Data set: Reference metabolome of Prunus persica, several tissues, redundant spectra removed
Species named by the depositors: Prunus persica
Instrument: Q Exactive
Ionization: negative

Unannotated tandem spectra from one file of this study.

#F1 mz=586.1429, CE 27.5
m/e	Abundance
353.088	7
191.056	100
164.072	10
147.046	4
93.035	4
85.030	6

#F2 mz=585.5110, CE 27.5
m/e	Abundance
255.233	100

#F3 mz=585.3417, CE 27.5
m/e	Abundance
585.342	57
503.339	100
80.917	5

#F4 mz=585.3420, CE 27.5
m/e	Abundance
585.343	63
504.344	4
503.339	100
80.917	4
59.014	3

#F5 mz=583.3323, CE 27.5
m/e	Abundance
489.352	5
488.349	5
487.344	100
82.954	5
61.988	5

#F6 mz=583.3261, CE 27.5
m/e	Abundance
583.327	59
502.326	4
501.323	100
405.281	4
389.286	10
373.254	4
307.243	3
80.917	5
61.988	7
59.014	4

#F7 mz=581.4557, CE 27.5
m/e	Abundance
581.456	44
279.233	100

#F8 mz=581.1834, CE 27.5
m/e	Abundance
581.182	69
563.171	5
473.146	4
242.842	4
236.925	26
210.009	3
205.909	4
196.895	57
191.810	4
180.900	42
179.892	45
178.885	4
172.796	3
171.006	14
152.996	35
116.929	38
115.921	43
99.926	14
78.959	100
61.988	6
52.992	3

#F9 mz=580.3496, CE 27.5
m/e	Abundance
61.988	100

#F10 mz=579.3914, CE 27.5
m/e	Abundance
61.988	28
59.014	100

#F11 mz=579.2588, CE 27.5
m/e	Abundance
121.030	100
61.988	4
59.014	17

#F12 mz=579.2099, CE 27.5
m/e	Abundance
357.266	7
137.025	4
121.030	100
93.035	4
88.988	4
71.014	3
61.988	16
59.014	25

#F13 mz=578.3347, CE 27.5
m/e	Abundance
61.988	100
59.014	3

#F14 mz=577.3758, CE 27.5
m/e	Abundance
59.014	100

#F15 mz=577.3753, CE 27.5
m/e	Abundance
61.988	10
59.014	100

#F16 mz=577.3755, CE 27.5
m/e	Abundance
61.988	100
59.014	20

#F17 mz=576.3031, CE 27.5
m/e	Abundance
379.286	4
61.988	100

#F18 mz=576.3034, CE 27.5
m/e	Abundance
61.988	100

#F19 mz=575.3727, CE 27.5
m/e	Abundance
308.893	56
289.260	55
92.108	100
87.983	43
61.988	85

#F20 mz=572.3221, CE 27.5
m/e	Abundance
572.322	79
487.342	24
84.009	11
61.988	100

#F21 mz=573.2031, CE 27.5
m/e	Abundance
116.929	100
99.926	9

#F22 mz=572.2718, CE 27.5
m/e	Abundance
61.988	100

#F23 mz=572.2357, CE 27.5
m/e	Abundance
121.030	5
61.988	100
59.014	4

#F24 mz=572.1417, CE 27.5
m/e	Abundance
61.988	100

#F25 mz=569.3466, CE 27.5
m/e	Abundance
569.347	55
487.344	100
61.988	3

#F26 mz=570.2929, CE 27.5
m/e	Abundance
488.348	4
61.988	100

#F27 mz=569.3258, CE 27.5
m/e	Abundance
487.344	100
80.917	3

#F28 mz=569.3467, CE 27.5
m/e	Abundance
569.347	51
487.344	100
80.917	5

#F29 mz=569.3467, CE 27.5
m/e	Abundance
569.347	48
487.344	100
80.917	5

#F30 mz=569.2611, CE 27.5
m/e	Abundance
135.045	8
121.030	27
59.014	100
